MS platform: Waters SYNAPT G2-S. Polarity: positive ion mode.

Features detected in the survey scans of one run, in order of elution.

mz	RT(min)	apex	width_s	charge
331.208	5.21	7.5e2	155	-
415.099	5.21	6.9e2	25	-
195.123	5.21	6.1e2	49	-
176.107	5.21	5.8e2	45	-
286.309	5.21	3.8e2	74	-
763.215	5.27	1.5e3	49	1
705.133	5.27	8.8e2	44	-
112.051	5.27	6.9e2	36	-
134.060	5.27	5.8e2	15	-
297.216	5.27	5.5e2	91	-
522.347	5.27	4.8e2	24	-
680.361	5.27	4.3e2	57	-
102.092	5.27	3.8e2	32	-
564.356	5.27	3.6e2	37	-
218.989	5.35	1.8e3	24	-
258.169	5.35	1.4e3	32	-
781.144	5.35	1.2e3	57	-
363.285	5.35	1.1e3	42	-
355.048	5.35	1.1e3	15	-
429.086	5.35	9.4e2	173	-
387.251	5.35	8.5e2	33	-
689.195	5.35	8.4e2	107	-
581.300	5.35	8.1e2	20	-
181.035	5.35	6.6e2	29	-
121.040	5.35	5.2e2	37	-
241.236	5.35	5.2e2	45	-
284.025	5.35	4.3e2	37	-
175.002	5.41	1.6e3	37	-
486.501	5.41	1.1e3	74	-
101.060	5.41	9.1e2	52	-
125.108	5.41	8.8e2	74	-
605.299	5.41	8.4e2	37	-
682.373	5.41	7.3e2	49	-
369.382	5.41	5.8e2	175	-
369.240	5.41	5.7e2	37	-
115.076	5.41	5.6e2	20	-
341.248	5.41	3.5e2	20	-
374.253	5.47	1.9e3	32	1
181.170	5.47	1.8e3	123	-
112.896	5.47	1.6e3	44	-
188.037	5.47	1.1e3	20	-
114.893	5.47	8.4e2	61	-
150.077	5.47	8.3e2	25	-
233.077	5.47	8.0e2	25	-
368.424	5.47	6.4e2	128	-
405.263	5.47	6.4e2	20	-
327.076	5.47	6.2e2	29	-
239.148	5.47	5.6e2	20	-
399.251	5.47	5.5e2	82	-
708.127	5.47	5.3e2	20	-
388.392	5.47	5.2e2	106	-
178.089	5.47	5.0e2	29	-
236.960	5.47	4.9e2	29	-
240.268	5.55	1.9e3	66	-
706.130	5.55	1.1e3	66	-
803.249	5.55	7.8e2	24	1
306.306	5.55	6.1e2	164	-
782.144	5.55	5.9e2	77	-
759.575	5.55	5.8e2	33	-
209.202	5.55	5.5e2	66	-
400.982	5.55	5.1e2	44	-
824.764	5.55	5.0e2	33	-
503.106	5.55	4.3e2	45	-
124.076	5.61	1.1e3	22	-
261.131	5.61	9.0e2	143	-
195.185	5.61	7.4e2	82	-
304.175	5.61	7.1e2	17	-
124.087	5.61	6.7e2	135	-
125.071	5.61	6.6e2	114	-
165.103	5.61	4.7e2	29	-
324.325	5.61	4.6e2	29	-
251.046	5.61	4.5e2	66	-
237.231	5.61	4.2e2	49	-
473.326	5.61	3.5e2	29	-
167.154	5.61	3.3e2	29	-
439.340	5.69	1.8e3	17	-
337.273	5.69	1.7e3	42	-
309.220	5.69	1.5e3	29	-
182.190	5.69	1.4e3	89	-
185.131	5.69	1.1e3	54	-
727.224	5.69	7.0e2	66	-
199.180	5.69	4.9e2	98	-
566.318	5.69	4.7e2	29	-
325.211	5.69	4.5e2	62	-
155.086	5.69	4.3e2	29	-
269.186	5.69	4.3e2	37	-
163.076	5.69	3.9e2	54	-
759.561	5.69	3.6e2	29	-
308.184	5.75	1.8e3	70	-
779.147	5.75	1.7e3	81	1
604.291	5.75	1.6e3	29	-
661.270	5.75	8.1e2	41	-
210.149	5.75	6.9e2	42	-
192.139	5.75	6.7e2	119	-
111.092	5.75	6.4e2	86	-
453.203	5.75	5.1e2	54	-
677.240	5.75	4.8e2	50	-
223.147	5.75	4.5e2	24	-
195.114	5.75	4.0e2	49	-
213.163	5.83	1.7e3	37	-
834.599	5.83	1.2e3	24	-
233.079	5.83	1.2e3	37	-
245.153	5.83	1.2e3	37	-
725.221	5.83	1.1e3	86	-
145.101	5.83	1.1e3	32	-
227.181	5.83	1.1e3	32	-
682.379	5.83	1.1e3	20	-
505.205	5.83	9.9e2	44	-
806.566	5.83	9.0e2	33	-
263.138	5.83	8.9e2	32	-
485.204	5.83	8.8e2	15	-
411.308	5.83	7.1e2	20	-
241.193	5.83	5.9e2	29	-
133.101	5.83	5.7e2	45	-
283.176	5.83	5.5e2	57	-
201.164	5.83	4.9e2	44	-
129.070	5.83	4.7e2	32	-
144.102	5.83	4.6e2	20	-
268.979	5.83	2.6e2	37	-
309.216	5.89	1.6e3	66	-
803.236	5.89	1.2e3	32	-
322.211	5.89	9.9e2	77	-
273.184	5.89	9.8e2	42	-
409.182	5.89	9.6e2	81	-
226.143	5.89	9.2e2	66	-
313.215	5.89	7.0e2	24	-
259.169	5.89	6.6e2	62	-
155.118	5.89	5.8e2	32	-
521.179	5.89	5.8e2	33	-
161.132	5.89	5.5e2	32	-
489.315	5.89	5.3e2	45	-
523.178	5.89	5.0e2	15	-
175.132	5.89	4.7e2	70	-
285.121	5.89	4.7e2	37	-
619.089	5.89	4.6e2	15	-
395.166	5.89	4.1e2	40	-
241.159	5.89	3.7e2	37	-
822.749	5.89	3.6e2	52	-
116.071	5.95	1.7e3	66	-
337.271	5.95	1.5e3	20	-
266.138	5.95	1.5e3	25	-
214.143	5.95	9.0e2	20	-
162.091	5.95	8.9e2	45	-
110.097	5.95	8.1e2	12	-
280.189	5.95	7.3e2	74	-
346.311	5.95	6.9e2	25	-
209.200	5.95	6.9e2	57	-
496.266	5.95	6.8e2	74	-
280.097	5.95	5.3e2	52	-
178.123	5.95	4.0e2	89	-
215.179	5.95	3.5e2	25	-
189.164	5.95	3.1e2	20	-
637.270	6.03	1.3e3	49	-
277.104	6.03	1.2e3	82	-
300.181	6.03	1.1e3	45	-
321.130	6.03	1.1e3	77	-
323.196	6.03	9.1e2	114	-
592.260	6.03	8.6e2	37	-
532.290	6.03	7.6e2	57	-
231.085	6.03	6.6e2	25	-
314.277	6.03	5.9e2	42	-
140.003	6.03	5.9e2	77	-
194.117	6.03	5.5e2	111	-
668.398	6.03	5.5e2	54	-
549.318	6.03	5.3e2	29	-
665.362	6.03	5.3e2	20	-
662.271	6.03	4.5e2	20	-
457.271	6.03	3.6e2	33	-
608.236	6.09	1.7e3	20	-
751.227	6.09	1.5e3	57	1
341.246	6.09	1.1e3	29	-
584.236	6.09	9.1e2	29	-
251.137	6.09	8.9e2	32	-
203.180	6.09	8.6e2	29	-
387.289	6.09	8.3e2	17	-
317.062	6.09	8.1e2	57	-
665.266	6.09	8.0e2	25	-
726.226	6.09	7.8e2	40	-
348.325	6.09	7.7e2	66	-
179.036	6.09	7.7e2	49	-
595.282	6.09	7.0e2	17	-
335.071	6.09	6.4e2	42	-
539.273	6.09	4.2e2	37	-
335.125	6.09	3.8e2	52	-
365.155	6.17	1.5e3	77	-
152.057	6.17	1.4e3	17	-
359.256	6.17	1.3e3	20	-
224.128	6.17	1.2e3	57	-
181.086	6.17	1.2e3	17	-
585.281	6.17	1.1e3	49	-
287.236	6.17	1.1e3	49	-
750.563	6.17	9.6e2	29	-
707.125	6.17	7.0e2	66	-
135.081	6.17	5.2e2	29	-
375.213	6.17	4.9e2	69	-
477.297	6.17	4.6e2	66	-
483.218	6.17	4.1e2	57	-
244.155	6.23	1.7e3	20	-
605.306	6.23	1.2e3	25	-
508.301	6.23	1.0e3	25	-
324.324	6.23	6.9e2	44	-
439.194	6.23	6.0e2	94	-
775.365	6.23	5.9e2	20	-
180.104	6.23	5.5e2	29	-
371.326	6.23	5.3e2	32	-
635.257	6.23	4.6e2	61	-
210.184	6.23	4.5e2	77	-
666.398	6.23	4.2e2	32	-
129.103	6.23	4.1e2	62	-
275.108	6.23	3.7e2	45	-
330.185	6.31	1.2e3	25	-
601.327	6.31	1.1e3	20	-
705.126	6.31	1.1e3	61	-
135.066	6.31	1.1e3	20	-
687.312	6.31	8.8e2	29	-
137.282	6.31	7.0e2	17	-
629.310	6.31	5.1e2	29	-
561.203	6.31	3.7e2	15	-
579.289	6.36	1.7e3	17	-
304.131	6.36	1.7e3	20	-
599.261	6.36	1.5e3	12	-
666.386	6.36	1.4e3	20	1
555.238	6.36	1.4e3	15	-
172.097	6.36	1.3e3	20	-
578.337	6.36	1.2e3	20	-
200.085	6.36	1.2e3	17	-
178.144	6.36	1.1e3	77	-
556.289	6.36	1.1e3	29	-
622.366	6.36	1.0e3	24	-
710.410	6.36	8.6e2	20	-
137.130	6.36	7.9e2	25	-
137.182	6.36	7.7e2	17	-
219.037	6.36	7.5e2	17	-
188.128	6.36	7.3e2	15	-
453.209	6.36	6.7e2	114	-
176.128	6.36	4.5e2	36	-
537.279	6.42	1.8e3	17	1
511.214	6.42	1.7e3	25	-
597.105	6.42	1.6e3	20	-
446.256	6.42	1.5e3	20	-
490.284	6.42	1.5e3	20	-
534.307	6.42	1.4e3	24	-
290.196	6.42	1.4e3	15	-
611.257	6.42	1.3e3	37	-
652.377	6.42	1.1e3	37	-
268.263	6.42	1.1e3	54	-
619.083	6.42	1.1e3	20	-
836.244	6.42	9.2e2	57	-
412.283	6.42	8.1e2	20	-
294.205	6.42	5.6e2	25	-
343.992	6.42	3.8e2	20	-
512.414	6.42	3.6e2	41	-
313.051	6.50	1.6e3	20	-
215.139	6.50	1.5e3	17	-
635.057	6.50	1.2e3	29	-
430.293	6.50	1.0e3	20	-
520.333	6.50	9.8e2	74	-
398.173	6.50	9.7e2	20	-
354.183	6.50	9.2e2	24	-
326.141	6.50	7.0e2	42	-
225.160	6.50	5.9e2	42	-
265.111	6.50	4.7e2	40	-
327.076	6.50	4.5e2	37	-
154.086	6.50	4.2e2	49	-
363.162	6.56	1.5e3	17	-
663.453	6.56	1.1e3	86	-
429.237	6.56	9.5e2	36	-
307.121	6.56	9.3e2	45	-
121.065	6.56	7.9e2	17	-
393.237	6.56	7.4e2	37	-
673.367	6.56	7.2e2	24	-
273.216	6.56	7.2e2	17	-
164.082	6.56	6.5e2	20	-
667.312	6.56	5.8e2	25	-
130.123	6.56	3.1e2	17	-
112.051	6.64	1.6e3	17	-
651.376	6.64	1.5e3	17	-
266.076	6.64	8.3e2	25	-
547.357	6.64	6.9e2	37	-
132.081	6.70	1.8e3	15	-
337.252	6.70	1.7e3	17	-
516.297	6.70	1.7e3	17	-
142.065	6.70	1.6e3	24	-
126.024	6.70	1.2e3	24	-
102.055	6.70	1.2e3	24	-
171.149	6.70	1.1e3	69	-
333.067	6.70	1.1e3	20	-
659.287	6.70	1.0e3	17	-
643.314	6.70	8.7e2	17	-
554.252	6.70	8.7e2	33	-
160.076	6.70	8.6e2	20	-
261.128	6.70	8.0e2	69	-
177.113	6.70	7.3e2	25	-
130.066	6.70	5.8e2	32	-
144.047	6.70	5.6e2	25	-
477.298	6.70	4.1e2	33	-
143.073	6.78	1.7e3	15	-
132.139	6.78	1.1e3	24	-
252.170	6.78	9.4e2	52	-
117.057	6.78	8.4e2	25	-
142.087	6.78	8.2e2	17	-
114.092	6.78	7.1e2	29	-
619.314	6.78	6.0e2	32	-
346.307	6.78	5.5e2	37	-
689.197	6.78	5.0e2	32	-
326.966	6.78	4.0e2	57	-
342.016	6.78	3.3e2	41	-
503.105	6.78	3.3e2	29	-
808.736	6.78	3.0e2	25	-
192.065	6.84	1.6e3	20	-
456.329	6.84	1.5e3	12	-
782.566	6.84	1.4e3	33	1
758.573	6.84	1.4e3	29	-
136.076	6.84	1.2e3	17	-
275.110	6.84	8.5e2	24	-
759.565	6.84	7.3e2	33	-
784.578	6.84	5.5e2	49	-
296.297	6.84	5.2e2	29	-
522.351	6.84	4.8e2	42	-
492.175	6.90	1.7e3	20	-
806.564	6.90	1.6e3	44	1
285.165	6.90	1.5e3	12	-
339.098	6.90	1.1e3	25	-
114.894	6.90	1.1e3	20	-
361.163	6.90	6.4e2	20	-
170.048	6.90	6.2e2	20	-
279.133	6.90	3.8e2	28	-
144.066	6.98	1.3e3	17	-
186.076	6.98	1.3e3	17	-
126.056	6.98	8.7e2	17	-
252.051	6.98	7.3e2	17	-
168.066	6.98	6.9e2	33	-
216.090	6.98	3.6e2	25	-
176.876	7.04	1.4e3	25	-
368.426	7.04	2.6e2	20	-
160.902	7.12	1.1e3	21	-
615.311	7.12	6.3e2	16	-
118.277	7.18	4.4e2	32	-
461.253	7.18	4.1e2	20	-
200.077	7.26	1.8e3	20	-
322.082	7.26	1.6e3	15	-
118.356	7.26	1.0e3	12	-
118.332	7.26	9.6e2	23	-
159.066	7.26	7.9e2	15	-
344.064	7.26	6.4e2	15	-
591.320	7.26	6.3e2	32	-
271.151	7.26	4.4e2	28	-
344.169	7.26	4.4e2	20	-
114.051	7.26	4.0e2	20	-
118.380	7.26	2.9e2	25	-
423.161	7.26	2.7e2	23	-
118.295	7.31	1.4e3	23	-
118.309	7.31	1.2e3	25	-
251.007	7.31	1.2e3	23	-
591.312	7.31	1.1e3	12	-
118.144	7.31	9.9e2	20	-
118.224	7.31	8.5e2	20	-
118.212	7.31	8.4e2	16	-
183.063	7.31	7.5e2	25	-
118.116	7.31	6.9e2	23	-
118.320	7.31	6.9e2	40	-
212.978	7.31	6.7e2	16	-
118.249	7.31	5.7e2	28	-
118.364	7.31	5.7e2	20	-
347.327	7.31	4.7e2	33	-
103.077	7.31	2.7e2	20	-
118.342	7.37	1.0e3	43	-
118.179	7.37	9.3e2	25	-
118.239	7.37	6.9e2	16	-
118.302	7.37	6.7e2	36	-
483.219	7.37	6.4e2	43	-
118.152	7.37	4.8e2	20	-
375.215	7.37	3.9e2	28	-
118.360	7.37	3.8e2	23	-
160.902	7.45	1.0e3	16	-
200.129	7.45	8.5e2	20	-
118.258	7.45	8.2e2	32	-
248.026	7.45	8.0e2	16	-
429.238	7.45	7.2e2	16	-
104.053	7.45	7.0e2	20	-
225.970	7.45	6.6e2	16	-
305.157	7.45	5.8e2	40	-
118.205	7.45	5.5e2	36	-
150.058	7.45	5.0e2	25	-
413.266	7.45	4.9e2	16	-
230.245	7.45	4.7e2	32	-
118.193	7.45	3.6e2	33	-
551.632	7.45	3.4e2	33	-
125.026	7.45	2.8e2	20	-
337.252	7.45	2.5e2	16	-
240.108	7.51	1.7e3	16	-
176.875	7.51	1.4e3	20	-
196.082	7.51	7.0e2	16	-
327.196	7.51	6.8e2	28	-
101.009	7.51	4.5e2	43	-
306.306	7.51	4.4e2	36	-
256.965	7.51	4.4e2	53	-
116.968	7.59	1.2e3	20	-
240.271	7.59	9.6e2	52	-
726.228	7.59	5.4e2	23	-
